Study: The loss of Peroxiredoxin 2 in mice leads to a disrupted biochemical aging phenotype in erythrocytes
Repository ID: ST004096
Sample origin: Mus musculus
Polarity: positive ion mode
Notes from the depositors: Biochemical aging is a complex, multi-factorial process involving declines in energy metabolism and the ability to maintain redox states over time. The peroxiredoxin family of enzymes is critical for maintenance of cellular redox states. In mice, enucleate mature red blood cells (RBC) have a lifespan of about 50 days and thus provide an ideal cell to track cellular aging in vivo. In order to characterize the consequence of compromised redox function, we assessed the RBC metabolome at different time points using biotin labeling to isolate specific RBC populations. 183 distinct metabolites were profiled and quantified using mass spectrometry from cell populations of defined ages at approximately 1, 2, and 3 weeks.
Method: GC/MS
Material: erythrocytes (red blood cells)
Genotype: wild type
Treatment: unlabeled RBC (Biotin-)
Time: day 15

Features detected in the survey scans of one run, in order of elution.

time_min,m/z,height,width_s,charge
9.75,356.1,1.0e5,2,-
9.75,218.2,9.9e4,1,-
9.75,445.3,8.3e4,2,1
9.75,71.3,6.3e4,1,-
9.75,103.0,1.9e5,1,1
9.75,148.2,1.6e5,1,-
9.75,211.1,1.5e5,1,1
9.75,387.2,1.1e5,1,1
9.75,209.1,1.1e5,1,-
9.75,217.4,1.1e5,1,-
9.75,256.1,1.0e5,1,-
9.75,341.2,9.8e4,1,-
9.75,370.3,9.3e4,1,-
9.75,225.1,8.2e4,2,-
9.75,128.5,7.8e4,1,-
9.75,193.0,7.4e4,1,-
9.80,72.5,2.0e5,1,-
9.80,206.5,1.5e5,2,-
9.80,281.1,1.1e5,4,-
9.81,221.1,6.8e4,2,-
9.82,72.1,1.3e5,3,-
9.82,355.2,9.6e4,2,-
9.83,192.2,6.3e4,2,-
9.83,254.1,3.1e5,1,-
9.83,255.1,1.7e5,1,1
9.83,269.1,1.3e5,1,-
9.83,332.1,1.3e5,1,-
9.83,268.1,9.9e4,1,-
9.83,333.2,6.6e4,1,-
9.84,331.1,2.6e5,1,-
9.84,133.1,9.3e4,5,-
9.84,165.3,8.7e4,1,-
9.84,252.0,8.5e4,2,-
9.84,191.1,7.4e4,5,-
9.84,118.9,6.3e4,2,-
9.84,149.1,1.9e5,1,-
9.84,195.2,1.1e5,1,-
9.84,119.3,1.1e5,2,-
9.84,114.1,1.0e5,2,-
9.84,148.2,9.6e4,4,-
9.84,203.1,7.7e4,2,-
9.84,91.1,7.5e4,1,-
9.84,83.1,6.4e4,2,-
9.85,72.1,2.1e5,1,-
9.85,131.1,1.9e5,1,-
9.85,145.1,1.1e5,1,-
9.85,154.3,1.1e5,2,-
9.85,130.0,1.0e5,1,-
9.85,156.9,9.7e4,1,-
9.85,230.2,7.8e4,1,1
9.85,86.2,7.3e4,1,-
9.85,223.2,6.7e4,1,-
9.85,347.0,6.6e4,1,1
9.85,74.1,1.9e5,1,-
9.85,245.3,1.9e5,1,-
9.85,56.1,9.8e4,1,-
9.85,55.2,8.0e4,1,-
9.85,246.2,7.9e4,1,-
9.85,128.3,7.4e4,1,-
9.85,146.2,6.6e4,4,-
9.85,59.1,6.6e4,2,-
9.85,70.1,6.4e4,2,-
9.86,299.2,7.8e4,2,-
9.86,206.0,7.6e4,3,-
9.86,133.7,7.6e4,1,-
9.88,206.7,1.9e5,1,-
9.88,131.2,6.6e4,1,-
9.90,299.2,1.9e5,1,1
9.90,174.2,1.2e5,1,-
9.90,73.9,6.2e4,2,-
9.90,100.2,6.1e4,2,-
9.91,72.5,1.5e5,2,-
9.91,59.1,7.0e4,2,-
9.91,205.0,6.2e4,1,-
9.92,281.1,1.1e5,3,-
9.92,206.5,1.4e5,3,-
9.92,95.9,6.2e4,1,-
9.97,146.4,1.1e5,2,-
9.98,312.1,1.4e5,2,-
9.98,194.1,7.2e4,1,-
9.98,237.3,6.6e4,1,-
9.99,74.1,6.3e4,2,-
10.00,69.1,7.6e4,3,-
10.01,281.2,9.5e4,3,-
10.03,358.2,1.2e5,1,-
10.03,298.0,7.4e4,2,-
10.03,357.1,2.7e5,1,-
10.03,328.1,2.1e5,1,1
10.03,315.2,1.5e5,1,-
10.03,210.1,1.5e5,2,-
10.03,224.0,1.5e5,2,-
10.03,387.2,1.3e5,1,-
10.03,116.0,1.3e5,1,-
10.03,214.0,1.2e5,2,-
10.03,202.8,8.1e4,1,-
10.03,388.2,7.5e4,1,-
10.03,195.1,6.4e4,1,-
10.04,58.1,2.6e5,1,-
10.04,71.1,2.4e5,1,-
10.04,191.2,2.1e5,1,-
10.04,102.1,1.9e5,1,-
10.04,127.0,1.9e5,1,-
10.04,89.1,1.8e5,1,-
10.04,115.1,1.7e5,1,-
10.04,126.2,1.7e5,2,-
10.04,77.1,1.6e5,2,-
10.04,212.2,1.6e5,1,-
10.04,86.1,1.6e5,1,-
10.04,117.1,1.5e5,1,-
10.04,160.1,1.5e5,1,-
10.04,213.1,1.4e5,1,-
10.04,57.1,1.4e5,1,-
10.04,176.1,1.3e5,1,-
10.04,99.0,1.3e5,1,-
10.04,208.1,1.3e5,11,-
10.04,145.0,1.2e5,1,-
10.04,237.7,1.2e5,2,1
10.04,128.1,1.1e5,2,-
10.04,119.0,1.1e5,2,-
10.04,190.3,1.0e5,1,-
10.04,174.3,1.0e5,1,-
10.04,163.2,1.0e5,1,-
10.04,135.1,9.9e4,2,-
10.04,196.1,9.9e4,2,-
10.04,70.0,9.6e4,2,-
10.04,134.1,9.4e4,1,-
10.04,144.1,9.2e4,1,-
10.04,55.0,8.6e4,1,-
10.04,61.1,8.4e4,1,-
10.04,168.9,8.2e4,1,-
10.04,330.1,8.1e4,1,-
10.04,222.7,8.0e4,1,-
10.04,193.1,7.5e4,2,-
10.04,194.1,7.4e4,1,-
10.04,84.2,7.1e4,2,-
10.04,192.1,6.7e4,1,-
10.04,202.2,6.6e4,1,-
10.04,222.1,6.3e4,1,-
10.04,101.1,3.1e5,1,-
10.04,203.2,2.7e5,1,1
10.04,124.8,2.1e5,2,-
10.04,215.0,1.6e5,2,-
10.04,91.1,1.5e5,1,-
10.04,70.2,1.2e5,1,-
10.04,238.2,1.2e5,1,1
10.04,175.2,1.0e5,1,-
10.04,90.1,8.3e4,1,-
10.04,105.1,7.3e4,1,-
10.04,165.3,7.0e4,1,-
10.04,119.2,6.6e4,2,-
10.04,60.0,6.5e4,2,-
10.04,159.1,6.3e4,2,-
10.05,215.9,1.9e5,1,-
10.05,129.2,7.2e4,2,-
10.07,265.2,1.8e5,1,1
10.09,206.4,1.6e5,4,-
10.10,96.1,6.4e4,2,-
10.11,77.1,8.9e4,5,-
10.11,271.1,8.6e4,2,-
10.12,361.0,6.5e4,2,1
10.12,141.7,1.8e5,2,-
10.12,273.2,1.7e5,2,1
10.12,241.3,1.0e5,2,-
10.12,229.2,8.1e4,2,-
10.12,131.3,7.6e4,3,-
10.12,72.0,1.7e5,1,-
10.12,146.1,1.1e5,1,-
10.12,141.1,9.4e4,2,-
10.12,86.2,9.2e4,2,-
10.12,133.1,6.3e4,3,-
10.13,102.0,8.7e4,2,-
10.13,100.0,7.6e4,2,-
10.13,59.0,7.6e4,1,-
10.13,132.1,7.2e4,1,-
10.13,130.1,6.1e4,1,-
10.13,214.1,7.4e4,2,-
10.16,206.0,6.5e4,3,-
10.16,148.2,6.4e4,3,-
10.17,256.3,1.6e5,1,1
10.17,157.1,2.8e5,1,1
10.17,74.2,1.0e5,2,-
10.17,281.1,1.3e5,4,-
10.17,142.2,9.8e4,2,-
10.19,191.1,7.8e4,2,-
10.22,206.5,1.3e5,2,-
10.22,72.4,1.1e5,2,-
10.25,146.1,7.0e4,2,-
10.26,76.8,7.0e4,4,-
10.27,96.2,9.6e4,1,-
10.27,133.2,7.2e4,4,-
10.27,206.1,6.5e4,3,-
10.30,281.1,8.8e4,3,-
10.32,77.1,7.7e4,7,-
10.33,206.4,9.6e4,1,-
10.33,191.0,6.8e4,5,-
10.34,75.0,1.8e5,2,-
10.34,117.1,1.7e5,1,-
10.34,74.1,1.1e5,1,-
10.34,76.1,6.6e4,2,-
10.34,285.2,1.7e5,1,-
